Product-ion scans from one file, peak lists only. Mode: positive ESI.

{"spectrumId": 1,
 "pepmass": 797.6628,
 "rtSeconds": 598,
 "moz": [543.440, 797.663],
 "rel": [3, 100]}

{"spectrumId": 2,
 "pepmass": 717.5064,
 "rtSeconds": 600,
 "moz": [325.214, 355.224, 385.271, 463.282, 717.498],
 "rel": [10, 21, 10, 48, 100]}

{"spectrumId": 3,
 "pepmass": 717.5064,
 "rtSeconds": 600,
 "moz": [325.214, 355.224, 385.271, 463.282, 717.500],
 "rel": [17, 16, 8, 34, 100]}

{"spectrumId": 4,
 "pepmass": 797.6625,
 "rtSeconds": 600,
 "moz": [797.663],
 "rel": [100]}

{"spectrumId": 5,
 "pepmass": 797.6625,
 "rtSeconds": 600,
 "moz": [95.085, 543.439, 797.657],
 "rel": [2, 4, 100]}

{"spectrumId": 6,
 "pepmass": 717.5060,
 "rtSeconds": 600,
 "moz": [717.506],
 "rel": [100]}

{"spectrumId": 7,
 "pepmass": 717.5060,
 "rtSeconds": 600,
 "moz": [325.214, 355.224, 385.271, 463.282, 717.498],
 "rel": [10, 20, 10, 48, 100]}

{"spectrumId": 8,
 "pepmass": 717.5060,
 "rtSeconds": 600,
 "moz": [325.213, 355.224, 385.271, 463.282, 717.499],
 "rel": [17, 18, 7, 35, 100]}

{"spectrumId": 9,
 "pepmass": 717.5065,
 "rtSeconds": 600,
 "moz": [325.214, 355.224, 385.271, 463.282, 717.499],
 "rel": [17, 14, 6, 34, 100]}

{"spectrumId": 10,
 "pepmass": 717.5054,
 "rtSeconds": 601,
 "moz": [325.213, 355.224, 463.281, 717.502],
 "rel": [5, 14, 43, 100]}

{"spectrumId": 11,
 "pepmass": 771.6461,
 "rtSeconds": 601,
 "moz": [57.070, 67.054, 69.070, 71.085, 81.070, 83.085, 85.101, 95.085, 109.101, 515.411, 517.424, 771.637],
 "rel": [2, 2, 2, 2, 2, 1, 1, 3, 2, 2, 2, 100]}

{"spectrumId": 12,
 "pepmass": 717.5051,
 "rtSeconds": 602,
 "moz": [325.213, 355.224, 463.281, 717.499],
 "rel": [7, 14, 43, 100]}

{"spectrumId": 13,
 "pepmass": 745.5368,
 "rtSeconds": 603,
 "moz": [355.224, 413.302, 463.281],
 "rel": [77, 49, 100]}

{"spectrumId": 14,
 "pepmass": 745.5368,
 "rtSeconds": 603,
 "moz": [325.213, 355.224, 463.281, 745.539],
 "rel": [10, 19, 51, 100]}

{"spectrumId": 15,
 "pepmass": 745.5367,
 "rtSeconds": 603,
 "moz": [325.213, 355.224, 463.281, 745.529],
 "rel": [10, 20, 58, 100]}

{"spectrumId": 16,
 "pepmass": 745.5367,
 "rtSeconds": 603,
 "moz": [355.224, 413.302, 463.281],
 "rel": [69, 41, 100]}

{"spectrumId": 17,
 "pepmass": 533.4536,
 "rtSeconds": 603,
 "moz": [533.386, 533.455],
 "rel": [5, 100]}

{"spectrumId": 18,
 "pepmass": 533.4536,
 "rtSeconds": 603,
 "moz": [469.334, 487.344, 492.350, 533.454],
 "rel": [11, 5, 5, 100]}

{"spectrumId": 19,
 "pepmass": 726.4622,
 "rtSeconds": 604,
 "moz": [685.436, 726.465],
 "rel": [100, 3]}

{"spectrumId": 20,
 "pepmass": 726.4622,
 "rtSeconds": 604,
 "moz": [685.436],
 "rel": [100]}

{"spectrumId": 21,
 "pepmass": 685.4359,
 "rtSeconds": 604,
 "moz": [670.411, 685.435],
 "rel": [1, 100]}

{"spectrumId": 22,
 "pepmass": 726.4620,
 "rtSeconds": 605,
 "moz": [685.436],
 "rel": [100]}

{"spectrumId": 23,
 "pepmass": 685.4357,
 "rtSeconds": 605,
 "moz": [670.412, 685.435],
 "rel": [1, 100]}

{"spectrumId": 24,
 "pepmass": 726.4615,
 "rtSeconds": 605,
 "moz": [685.436],
 "rel": [100]}

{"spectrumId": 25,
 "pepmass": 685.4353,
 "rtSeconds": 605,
 "moz": [670.411, 685.435],
 "rel": [1, 100]}

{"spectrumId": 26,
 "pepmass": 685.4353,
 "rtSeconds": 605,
 "moz": [685.432],
 "rel": [100]}

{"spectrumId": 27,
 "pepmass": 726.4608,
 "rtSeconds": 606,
 "moz": [685.435],
 "rel": [100]}

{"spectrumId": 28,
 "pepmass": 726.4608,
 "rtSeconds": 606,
 "moz": [685.435],
 "rel": [100]}

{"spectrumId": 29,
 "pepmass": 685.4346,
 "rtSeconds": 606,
 "moz": [670.411, 685.434],
 "rel": [1, 100]}

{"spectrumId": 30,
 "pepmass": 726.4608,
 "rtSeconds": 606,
 "moz": [685.435],
 "rel": [100]}

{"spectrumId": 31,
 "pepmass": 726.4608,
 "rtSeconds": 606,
 "moz": [685.435, 726.471],
 "rel": [100, 3]}

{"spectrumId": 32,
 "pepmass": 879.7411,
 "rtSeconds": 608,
 "moz": [879.741],
 "rel": [100]}

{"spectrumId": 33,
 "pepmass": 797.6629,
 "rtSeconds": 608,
 "moz": [57.070, 67.054, 69.070, 71.086, 81.070, 83.086, 95.086, 97.101, 109.101, 121.101, 135.117, 521.458, 543.439, 569.454, 797.657],
 "rel": [1, 2, 2, 1, 2, 1, 2, 1, 2, 1, 1, 1, 3, 1, 100]}

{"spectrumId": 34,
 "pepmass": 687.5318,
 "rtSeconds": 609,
 "moz": [386.279, 433.308, 687.539],
 "rel": [2, 12, 100]}

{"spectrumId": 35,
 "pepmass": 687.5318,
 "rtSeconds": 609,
 "moz": [386.279, 433.307, 687.534],
 "rel": [2, 5, 100]}

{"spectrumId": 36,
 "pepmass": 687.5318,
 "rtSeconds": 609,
 "moz": [433.308, 687.533],
 "rel": [9, 100]}

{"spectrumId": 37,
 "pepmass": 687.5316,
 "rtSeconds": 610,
 "moz": [386.279, 433.307, 672.416, 687.540],
 "rel": [3, 14, 2, 100]}

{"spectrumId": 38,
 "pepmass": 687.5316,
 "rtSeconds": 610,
 "moz": [132.055, 386.278, 433.307, 687.534],
 "rel": [1, 1, 6, 100]}

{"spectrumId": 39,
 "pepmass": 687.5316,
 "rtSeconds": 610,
 "moz": [433.308, 687.532],
 "rel": [6, 100]}

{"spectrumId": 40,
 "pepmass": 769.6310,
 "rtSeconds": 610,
 "moz": [515.411, 769.623],
 "rel": [1, 100]}

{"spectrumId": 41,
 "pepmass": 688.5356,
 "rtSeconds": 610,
 "moz": [687.532, 688.536],
 "rel": [100, 48]}

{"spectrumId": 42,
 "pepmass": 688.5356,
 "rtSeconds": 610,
 "moz": [433.308, 434.311, 688.536],
 "rel": [4, 6, 100]}

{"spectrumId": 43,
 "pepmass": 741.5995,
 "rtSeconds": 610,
 "moz": [487.378, 741.599],
 "rel": [4, 100]}

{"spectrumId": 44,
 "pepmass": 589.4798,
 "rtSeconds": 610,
 "moz": [362.926, 413.266, 430.913, 589.480],
 "rel": [2, 2, 2, 100]}

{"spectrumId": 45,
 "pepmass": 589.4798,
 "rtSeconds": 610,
 "moz": [589.480],
 "rel": [100]}

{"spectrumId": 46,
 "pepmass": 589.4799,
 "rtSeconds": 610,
 "moz": [589.480],
 "rel": [100]}

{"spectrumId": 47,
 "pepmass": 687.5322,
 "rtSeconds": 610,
 "moz": [386.279, 433.308, 672.418],
 "rel": [15, 100, 13]}

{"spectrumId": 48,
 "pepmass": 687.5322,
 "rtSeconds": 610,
 "moz": [433.308, 687.533],
 "rel": [8, 100]}

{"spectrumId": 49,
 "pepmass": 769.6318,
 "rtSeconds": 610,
 "moz": [515.409, 769.631],
 "rel": [2, 100]}

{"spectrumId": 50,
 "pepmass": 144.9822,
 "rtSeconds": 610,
 "moz": [101.071, 144.982],
 "rel": [24, 100]}

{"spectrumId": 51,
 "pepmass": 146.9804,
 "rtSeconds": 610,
 "moz": [64.927, 123.964, 146.980],
 "rel": [17, 100, 12]}
